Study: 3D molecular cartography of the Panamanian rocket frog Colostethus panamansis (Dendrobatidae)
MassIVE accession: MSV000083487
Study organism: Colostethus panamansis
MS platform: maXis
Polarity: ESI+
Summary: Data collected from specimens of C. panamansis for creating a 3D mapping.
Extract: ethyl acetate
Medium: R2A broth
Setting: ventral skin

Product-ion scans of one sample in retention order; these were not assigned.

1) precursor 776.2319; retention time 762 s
M/Z | 223.0636 | 239.0913 | 285.0069 | 299.0622 | 300.0669 | 301.0665 | 341.0187 | 355.0721 | 356.0698 | 357.0685 | 359.0256 | 371.0986 | 429.0863 | 430.0872
Int. | 410 | 160 | 283 | 995 | 228 | 197 | 177 | 999 | 300 | 254 | 567 | 447 | 359 | 231

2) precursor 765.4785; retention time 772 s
M/Z | 137.0991 | 169.0423 | 221.1156 | 281.1743 | 376.3208 | 467.2642 | 468.2641 | 478.2579 | 507.2966 | 508.2957 | 587.5537 | 709.2077 | 761.5664 | 765.4727
Int. | 74 | 87 | 50 | 119 | 67 | 431 | 109 | 88 | 122 | 60 | 62 | 58 | 56 | 999

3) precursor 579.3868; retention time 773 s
M/Z | 110.0685 | 163.1472 | 187.1022 | 281.1715 | 282.1733 | 299.2224 | 300.2278 | 321.1710 | 321.2017 | 374.3140 | 379.1751 | 577.4709 | 577.5103 | 579.3851
Int. | 28 | 29 | 32 | 171 | 59 | 52 | 33 | 36 | 103 | 32 | 51 | 35 | 34 | 999

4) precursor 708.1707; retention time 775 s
M/Z | 223.0619 | 225.0435 | 287.0067 | 299.0632 | 300.0591 | 301.0582 | 355.0691 | 356.0699 | 357.0661 | 358.0654 | 359.0261 | 360.0290 | 361.0283 | 708.1677
Int. | 361 | 159 | 234 | 252 | 294 | 277 | 296 | 416 | 501 | 288 | 161 | 223 | 314 | 999

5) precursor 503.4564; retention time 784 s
M/Z | 97.0628 | 111.0464 | 115.0785 | 147.1125 | 197.0774 | 201.1470 | 207.1040 | 211.0949 | 234.0087 | 297.1259 | 396.2523 | 445.2705 | 500.4349 | 503.4499
Int. | 113 | 64 | 70 | 76 | 64 | 57 | 55 | 56 | 65 | 59 | 90 | 60 | 62 | 999

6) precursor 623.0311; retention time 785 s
M/Z | 235.0906 | 373.9656 | 379.1853 | 393.9742 | 415.9663 | 455.9962 | 475.9985 | 477.9833 | 540.0038 | 540.0521 | 541.0074 | 558.0331 | 619.3694 | 623.0319
Int. | 126 | 117 | 110 | 335 | 125 | 136 | 291 | 308 | 999 | 140 | 119 | 197 | 114 | 846

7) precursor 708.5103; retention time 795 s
M/Z | 439.2006 | 495.2659 | 496.2667 | 551.3312 | 552.3342 | 607.3917 | 608.3982 | 609.4122 | 663.4548 | 664.4548 | 665.4568 | 705.5065 | 706.5135 | 708.5146
Int. | 85 | 858 | 278 | 999 | 326 | 594 | 242 | 85 | 634 | 270 | 100 | 372 | 322 | 131

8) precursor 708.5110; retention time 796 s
M/Z | 439.2026 | 495.2673 | 496.2689 | 497.2665 | 551.3270 | 552.3320 | 553.3350 | 607.3914 | 608.3951 | 609.3972 | 663.4534 | 664.4558 | 705.5145 | 708.5099
Int. | 119 | 863 | 271 | 98 | 999 | 353 | 142 | 915 | 332 | 102 | 560 | 334 | 165 | 150

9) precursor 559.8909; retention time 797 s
M/Z | 133.0866 | 134.0895 | 144.0797 | 166.0847 | 177.1104 | 283.1801 | 327.1986 | 333.1955 | 371.2289 | 377.2324 | 378.2163 | 421.2329 | 471.3352 | 503.4626
Int. | 747 | 186 | 330 | 221 | 999 | 201 | 303 | 256 | 170 | 311 | 182 | 235 | 240 | 183

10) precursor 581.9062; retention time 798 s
M/Z | 117.0925 | 133.0877 | 134.0854 | 177.1161 | 221.1412 | 239.1491 | 251.0892 | 290.1710 | 309.1866 | 316.9956 | 333.1873 | 421.2527 | 569.3130 | 579.3842
Int. | 277 | 999 | 264 | 806 | 476 | 397 | 303 | 262 | 440 | 879 | 264 | 252 | 350 | 293

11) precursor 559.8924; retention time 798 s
M/Z | 133.0876 | 144.0739 | 177.1078 | 183.0940 | 221.1358 | 235.0530 | 311.1408 | 313.3038 | 331.1776 | 377.2150 | 479.2552 | 500.3661 | 525.2922 | 557.4499
Int. | 999 | 473 | 579 | 239 | 470 | 248 | 292 | 306 | 243 | 443 | 313 | 253 | 248 | 823

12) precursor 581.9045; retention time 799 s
M/Z | 133.0862 | 144.0768 | 155.0855 | 163.1597 | 177.1107 | 188.1037 | 189.1694 | 199.1286 | 221.1382 | 289.1619 | 309.1848 | 316.9914 | 377.2163 | 421.2326
Int. | 207 | 441 | 180 | 193 | 999 | 366 | 180 | 237 | 418 | 282 | 251 | 564 | 389 | 275

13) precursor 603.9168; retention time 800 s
M/Z | 133.0846 | 144.0756 | 164.1042 | 175.1055 | 177.1143 | 221.1373 | 222.1427 | 283.1833 | 333.1969 | 334.1865 | 377.2157 | 569.3027 | 601.5376 | 603.9133
Int. | 820 | 439 | 266 | 234 | 999 | 329 | 248 | 372 | 386 | 250 | 616 | 349 | 333 | 294

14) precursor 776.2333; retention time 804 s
M/Z | 223.0627 | 225.0457 | 281.0490 | 285.0085 | 297.0740 | 299.0626 | 300.0633 | 355.0707 | 356.0708 | 357.0674 | 359.0291 | 360.0283 | 371.1031 | 429.0905
Int. | 287 | 131 | 122 | 297 | 114 | 510 | 197 | 999 | 327 | 231 | 532 | 172 | 292 | 247

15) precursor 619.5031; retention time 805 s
M/Z | 266.1753 | 291.9401 | 353.9525 | 376.3196 | 413.9720 | 415.9740 | 476.0005 | 477.9840 | 540.0033 | 558.0145 | 616.5862 | 617.4653 | 617.5885 | 619.5038
Int. | 150 | 80 | 80 | 226 | 155 | 80 | 108 | 95 | 382 | 140 | 113 | 77 | 110 | 999

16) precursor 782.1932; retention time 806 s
M/Z | 223.0635 | 299.0635 | 300.0645 | 301.0623 | 355.0689 | 356.0738 | 357.0681 | 358.0710 | 359.0258 | 360.0282 | 361.0288 | 373.1014 | 431.0880 | 782.1885
Int. | 225 | 271 | 332 | 320 | 417 | 273 | 778 | 232 | 275 | 218 | 369 | 243 | 209 | 999

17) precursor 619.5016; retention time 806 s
M/Z | 247.2007 | 266.1724 | 309.9464 | 376.3179 | 377.3217 | 393.9616 | 455.9729 | 475.9927 | 477.9913 | 540.0068 | 558.0207 | 616.5804 | 617.5958 | 619.5038
Int. | 86 | 361 | 84 | 340 | 156 | 75 | 75 | 100 | 98 | 369 | 109 | 285 | 99 | 999

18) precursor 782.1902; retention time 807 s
M/Z | 167.0553 | 223.0646 | 299.0625 | 300.0598 | 301.0591 | 355.0668 | 356.0679 | 357.0675 | 358.0652 | 359.0294 | 360.0283 | 361.0265 | 373.0929 | 782.1876
Int. | 294 | 581 | 511 | 304 | 400 | 707 | 496 | 676 | 394 | 327 | 254 | 354 | 272 | 999

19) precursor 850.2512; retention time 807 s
M/Z | 223.0625 | 225.0419 | 281.0527 | 285.0067 | 299.0633 | 355.0685 | 356.0681 | 357.0670 | 359.0274 | 371.0969 | 372.0974 | 373.0874 | 429.0877 | 445.1209
Int. | 314 | 159 | 146 | 290 | 528 | 999 | 461 | 187 | 578 | 443 | 151 | 165 | 407 | 168

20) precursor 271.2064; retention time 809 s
M/Z | 97.0516 | 113.0612 | 123.0449 | 124.1111 | 126.0900 | 140.1051 | 167.1192 | 168.1016 | 169.0854 | 179.1154 | 207.1476 | 225.1583 | 226.1450 | 227.1638
Int. | 38 | 53 | 40 | 36 | 67 | 188 | 225 | 443 | 120 | 58 | 284 | 999 | 196 | 48

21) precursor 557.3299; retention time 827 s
M/Z | 101.0751 | 121.0657 | 182.0924 | 196.1003 | 271.1641 | 272.1717 | 273.1778 | 274.1839 | 299.0516 | 357.0685 | 425.2087 | 496.2907 | 499.3750 | 500.3684
Int. | 67 | 70 | 83 | 66 | 200 | 82 | 999 | 152 | 67 | 64 | 81 | 65 | 446 | 65

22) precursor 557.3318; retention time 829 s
M/Z | 101.0714 | 123.0457 | 207.0345 | 225.0427 | 271.1607 | 273.1786 | 274.1825 | 291.1827 | 299.0658 | 321.2281 | 443.3173 | 499.3686 | 500.3745 | 500.4135
Int. | 45 | 65 | 77 | 54 | 58 | 999 | 159 | 63 | 87 | 44 | 51 | 292 | 82 | 86

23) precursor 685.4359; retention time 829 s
M/Z | 189.0523 | 223.0600 | 225.0705 | 263.1201 | 266.9996 | 273.1754 | 341.0262 | 355.0670 | 469.9348 | 481.2252 | 499.3695 | 592.3118 | 682.2579 | 685.4313
Int. | 86 | 75 | 71 | 100 | 71 | 96 | 99 | 84 | 74 | 73 | 120 | 73 | 88 | 999

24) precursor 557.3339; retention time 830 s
M/Z | 170.1278 | 181.0818 | 188.1104 | 197.1486 | 209.0813 | 251.1257 | 254.1101 | 267.1180 | 271.1638 | 273.1814 | 274.1867 | 325.1685 | 499.3690 | 500.3762
Int. | 44 | 71 | 49 | 45 | 55 | 56 | 47 | 46 | 155 | 999 | 147 | 57 | 273 | 201

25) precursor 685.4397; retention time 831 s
M/Z | 237.1138 | 273.1831 | 299.0655 | 317.2082 | 319.1837 | 329.0305 | 356.0697 | 359.0316 | 391.1713 | 499.3712 | 682.2733 | 683.2817 | 683.5939 | 685.4356
Int. | 110 | 178 | 67 | 92 | 74 | 64 | 81 | 70 | 69 | 114 | 69 | 81 | 73 | 999

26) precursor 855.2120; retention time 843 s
M/Z | 216.9229 | 223.0651 | 226.9572 | 299.0594 | 300.0684 | 301.0626 | 355.0692 | 356.0723 | 357.0713 | 358.0744 | 359.0275 | 360.0248 | 373.0965 | 855.2075
Int. | 64 | 72 | 86 | 170 | 92 | 62 | 197 | 168 | 216 | 59 | 76 | 87 | 62 | 999

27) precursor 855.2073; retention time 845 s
M/Z | 216.9181 | 225.0504 | 226.9543 | 299.0632 | 300.0634 | 355.0714 | 356.0665 | 357.0686 | 359.0294 | 361.0218 | 371.1002 | 372.1001 | 373.0968 | 855.2069
Int. | 71 | 46 | 70 | 114 | 72 | 130 | 114 | 79 | 77 | 56 | 83 | 64 | 95 | 999

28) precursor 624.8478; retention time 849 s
M/Z | 158.9649 | 216.9225 | 218.9205 | 226.9508 | 415.9706 | 475.9889 | 477.9941 | 540.0064 | 541.0111 | 622.0284 | 623.0361
Int. | 226 | 270 | 118 | 428 | 32 | 49 | 60 | 116 | 35 | 999 | 157

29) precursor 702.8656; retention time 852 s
M/Z | 158.9636 | 226.9515 | 227.9523 | 294.9361 | 362.9264 | 430.9156
Int. | 196 | 999 | 52 | 32 | 175 | 82

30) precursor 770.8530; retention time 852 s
M/Z | 158.9638 | 226.9512 | 227.9566 | 294.9393 | 362.9252 | 430.9134 | 498.9033
Int. | 117 | 999 | 31 | 66 | 247 | 144 | 33

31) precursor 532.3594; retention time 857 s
M/Z | 118.0944 | 133.0891 | 144.0764 | 154.0455 | 163.0014 | 177.1115 | 181.0509 | 188.1021 | 283.1729 | 381.2953 | 419.2378 | 525.2758 | 529.4315 | 532.3573
Int. | 45 | 54 | 60 | 44 | 94 | 71 | 40 | 38 | 77 | 47 | 47 | 46 | 40 | 999

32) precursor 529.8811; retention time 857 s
M/Z | 120.0757 | 133.0863 | 140.0733 | 143.9487 | 177.1151 | 187.9725 | 204.9877 | 248.1023 | 301.1285 | 370.3026 | 399.2663 | 513.0306 | 514.2968 | 525.2863
Int. | 579 | 999 | 473 | 531 | 483 | 526 | 535 | 516 | 445 | 459 | 607 | 464 | 488 | 445

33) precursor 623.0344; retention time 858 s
M/Z | 290.9291 | 331.9564 | 351.9579 | 393.9690 | 413.9792 | 415.9665 | 455.9881 | 457.9836 | 475.9935 | 477.9903 | 540.0057 | 541.0112 | 558.0159 | 623.0313
Int. | 100 | 77 | 65 | 156 | 149 | 118 | 183 | 65 | 243 | 334 | 817 | 115 | 332 | 999

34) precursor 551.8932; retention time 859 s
M/Z | 103.1189 | 144.0762 | 147.0793 | 167.0960 | 177.1105 | 187.0343 | 219.1370 | 254.1576 | 373.0700 | 377.2198 | 431.2723 | 433.2646 | 486.9715 | 549.3321
Int. | 779 | 564 | 569 | 763 | 795 | 634 | 569 | 612 | 591 | 999 | 881 | 746 | 575 | 827

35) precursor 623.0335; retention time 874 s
M/Z | 329.9588 | 331.9527 | 351.9581 | 393.9707 | 413.9767 | 415.9718 | 455.9867 | 457.9848 | 475.9927 | 477.9900 | 540.0061 | 541.0039 | 558.0148 | 623.0324
Int. | 58 | 126 | 91 | 211 | 147 | 130 | 185 | 81 | 222 | 396 | 923 | 92 | 342 | 999

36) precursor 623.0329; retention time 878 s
M/Z | 331.9520 | 351.9591 | 352.9438 | 353.9547 | 393.9698 | 413.9747 | 415.9710 | 455.9873 | 475.9943 | 477.9875 | 540.0060 | 541.0074 | 558.0170 | 623.0331
Int. | 127 | 89 | 59 | 58 | 167 | 134 | 151 | 253 | 186 | 345 | 954 | 102 | 301 | 999

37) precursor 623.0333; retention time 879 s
M/Z | 269.9352 | 289.9457 | 331.9542 | 351.9614 | 393.9710 | 413.9771 | 415.9709 | 455.9860 | 475.9922 | 477.9889 | 540.0057 | 541.0103 | 558.0153 | 623.0317
Int. | 50 | 88 | 152 | 96 | 191 | 168 | 115 | 175 | 196 | 393 | 999 | 100 | 264 | 985

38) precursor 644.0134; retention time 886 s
M/Z | 120.0814 | 170.0461 | 191.8572 | 267.1223 | 326.1232 | 370.8352 | 387.0390 | 391.0207 | 497.7606 | 499.6942 | 602.0214 | 619.8375 | 622.0494 | 644.0081
Int. | 60 | 65 | 62 | 79 | 89 | 66 | 64 | 61 | 77 | 94 | 119 | 66 | 83 | 999

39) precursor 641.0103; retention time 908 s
M/Z | 244.1284 | 279.1481 | 375.6986 | 414.8475 | 415.3453 | 431.2955 | 442.2303 | 468.9935 | 471.8113 | 576.7576 | 594.9941 | 602.0219 | 603.0107 | 622.0257
Int. | 331 | 331 | 348 | 287 | 321 | 280 | 361 | 310 | 314 | 304 | 368 | 999 | 368 | 570

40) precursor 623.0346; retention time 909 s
M/Z | 289.9421 | 331.9511 | 351.9630 | 393.9709 | 413.9766 | 415.9725 | 455.9871 | 457.9828 | 475.9947 | 477.9900 | 540.0068 | 541.0097 | 558.0159 | 623.0319
Int. | 82 | 151 | 65 | 278 | 143 | 151 | 203 | 76 | 257 | 402 | 999 | 109 | 331 | 994

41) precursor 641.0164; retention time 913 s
M/Z | 140.0724 | 189.0529 | 307.3645 | 332.8531 | 396.0899 | 396.2265 | 424.8192 | 455.2661 | 485.6780 | 534.3343 | 552.6860 | 582.0173 | 585.7626 | 602.0214
Int. | 659 | 427 | 448 | 443 | 510 | 427 | 407 | 500 | 427 | 417 | 592 | 721 | 407 | 999

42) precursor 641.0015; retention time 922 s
M/Z | 105.9852 | 242.0979 | 299.0494 | 323.0045 | 429.9718 | 442.7827 | 501.8139 | 503.7377 | 510.9869 | 525.7457 | 601.7857 | 602.0204 | 603.0396 | 634.6823
Int. | 546 | 546 | 526 | 553 | 739 | 586 | 666 | 693 | 533 | 726 | 753 | 999 | 546 | 646

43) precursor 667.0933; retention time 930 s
M/Z | 540.0142 | 558.0182 | 622.0288 | 623.0279
Int. | 111 | 82 | 999 | 108

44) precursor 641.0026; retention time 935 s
M/Z | 215.0290 | 299.0570 | 447.8189 | 455.8880 | 456.9215 | 470.7719 | 524.3101 | 546.8621 | 547.6553 | 551.6015 | 578.6752 | 579.0566 | 602.0359 | 604.0203
Int. | 486 | 393 | 384 | 324 | 328 | 389 | 361 | 370 | 356 | 666 | 444 | 426 | 999 | 384

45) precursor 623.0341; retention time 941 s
M/Z | 289.9415 | 331.9545 | 351.9600 | 393.9699 | 413.9757 | 415.9704 | 455.9875 | 457.9823 | 475.9927 | 477.9890 | 540.0068 | 541.0091 | 558.0169 | 623.0316
Int. | 76 | 137 | 95 | 200 | 140 | 158 | 206 | 50 | 222 | 380 | 900 | 114 | 314 | 999

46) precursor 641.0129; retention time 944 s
M/Z | 123.1215 | 140.0670 | 167.9986 | 257.1443 | 376.8618 | 454.8314 | 454.9330 | 477.2559 | 510.8311 | 528.9841 | 540.0123 | 568.9547 | 585.8493 | 602.0325
Int. | 240 | 262 | 220 | 212 | 234 | 231 | 209 | 229 | 313 | 245 | 217 | 277 | 209 | 999

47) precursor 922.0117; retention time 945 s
M/Z | 136.0677 | 251.1382 | 477.8194 | 515.6161 | 570.2471 | 575.3929 | 614.6635 | 622.0267 | 633.5275 | 692.6172 | 733.3862 | 763.3668 | 783.6000 | 922.0082
Int. | 56 | 49 | 52 | 47 | 45 | 62 | 54 | 143 | 56 | 47 | 58 | 44 | 56 | 999

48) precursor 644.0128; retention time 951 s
M/Z | 261.9356 | 313.1385 | 332.9350 | 340.0147 | 392.6616 | 443.2495 | 457.7867 | 469.0781 | 501.8877 | 507.8891 | 518.0096 | 602.0206 | 622.0225 | 644.0134
Int. | 45 | 44 | 43 | 44 | 43 | 48 | 46 | 41 | 41 | 54 | 57 | 184 | 42 | 999

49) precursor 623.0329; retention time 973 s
M/Z | 289.9435 | 290.9275 | 331.9526 | 351.9597 | 393.9698 | 413.9772 | 415.9727 | 455.9890 | 475.9927 | 477.9889 | 540.0058 | 541.0101 | 558.0150 | 623.0317
Int. | 82 | 60 | 139 | 97 | 222 | 163 | 143 | 191 | 216 | 420 | 922 | 119 | 348 | 999

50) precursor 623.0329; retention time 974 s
M/Z | 289.9443 | 331.9542 | 351.9601 | 393.9694 | 413.9766 | 415.9724 | 455.9879 | 457.9824 | 475.9947 | 477.9911 | 540.0069 | 541.0092 | 558.0176 | 623.0333
Int. | 69 | 117 | 71 | 235 | 153 | 129 | 196 | 59 | 231 | 369 | 948 | 97 | 296 | 999

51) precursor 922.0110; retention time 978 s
M/Z | 259.0276 | 321.8687 | 489.8866 | 622.0247 | 624.0291 | 641.7154 | 645.0035 | 662.9373 | 712.6816 | 719.6150 | 747.6528 | 789.9672 | 790.8617 | 922.0128
Int. | 75 | 43 | 48 | 107 | 58 | 44 | 52 | 46 | 45 | 45 | 42 | 48 | 45 | 999

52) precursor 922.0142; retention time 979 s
M/Z | 315.8971 | 321.2500 | 321.9962 | 573.4597 | 622.0261 | 623.0234 | 624.0414 | 668.6194 | 733.5541 | 737.9663 | 740.2028 | 763.6721 | 798.0298 | 922.0036
Int. | 37 | 43 | 37 | 51 | 122 | 45 | 38 | 46 | 38 | 44 | 56 | 37 | 45 | 999

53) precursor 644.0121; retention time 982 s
M/Z | 296.9320 | 310.9320 | 333.0200 | 451.0911 | 463.9313 | 497.9851 | 505.7520 | 525.7510 | 548.9063 | 551.6324 | 602.0175 | 637.9766 | 640.9860 | 644.0137
Int. | 55 | 44 | 45 | 44 | 59 | 55 | 40 | 53 | 47 | 43 | 142 | 63 | 41 | 999

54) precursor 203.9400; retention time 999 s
M/Z | 100.9181 | 116.9771 | 149.9018 | 166.9486 | 167.9166 | 168.9166 | 169.9216 | 177.9210 | 180.9277 | 184.9621 | 185.9271 | 186.9367 | 188.9337 | 203.9386
Int. | 77 | 74 | 78 | 83 | 257 | 83 | 83 | 90 | 80 | 92 | 269 | 181 | 76 | 999

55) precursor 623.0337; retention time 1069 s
M/Z | 289.9423 | 331.9531 | 351.9602 | 393.9700 | 413.9765 | 415.9732 | 455.9855 | 457.9808 | 475.9935 | 477.9897 | 540.0067 | 541.0060 | 558.0167 | 623.0319
Int. | 95 | 150 | 114 | 226 | 144 | 142 | 190 | 77 | 211 | 378 | 968 | 122 | 326 | 999

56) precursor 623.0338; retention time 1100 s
M/Z | 289.9423 | 291.9373 | 331.9528 | 351.9592 | 393.9705 | 413.9763 | 415.9735 | 455.9860 | 475.9947 | 477.9883 | 540.0051 | 541.0079 | 558.0157 | 623.0313
Int. | 66 | 51 | 119 | 70 | 246 | 138 | 117 | 151 | 207 | 343 | 952 | 119 | 275 | 999

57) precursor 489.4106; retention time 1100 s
M/Z | 159.9988 | 182.0733 | 189.0569 | 197.0839 | 220.0557 | 238.0627 | 251.9796 | 293.0455 | 361.0827 | 426.3366 | 444.3479 | 445.3433 | 446.3607 | 489.4086
Int. | 52 | 54 | 56 | 50 | 54 | 60 | 50 | 50 | 61 | 153 | 999 | 184 | 162 | 346

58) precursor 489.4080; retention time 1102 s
M/Z | 103.1088 | 159.9982 | 185.8897 | 192.9662 | 261.2617 | 279.0058 | 367.1007 | 426.3339 | 439.3004 | 444.3507 | 445.3533 | 446.3502 | 447.3481 | 489.4107
Int. | 108 | 83 | 74 | 80 | 93 | 96 | 76 | 170 | 88 | 999 | 259 | 80 | 113 | 488

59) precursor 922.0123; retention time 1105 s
M/Z | 148.9973 | 191.9484 | 305.1293 | 314.1485 | 325.0304 | 343.2289 | 391.9634 | 399.1788 | 399.2145 | 462.1828 | 544.9943 | 584.8195 | 670.4137 | 922.0146
Int. | 93 | 56 | 64 | 55 | 60 | 71 | 56 | 160 | 55 | 59 | 59 | 62 | 69 | 999

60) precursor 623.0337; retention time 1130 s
M/Z | 289.9418 | 331.9549 | 351.9603 | 393.9700 | 395.9631 | 413.9778 | 415.9722 | 455.9912 | 475.9938 | 477.9906 | 540.0052 | 541.0045 | 558.0200 | 623.0328
Int. | 66 | 124 | 74 | 249 | 59 | 164 | 173 | 178 | 233 | 423 | 910 | 145 | 407 | 999
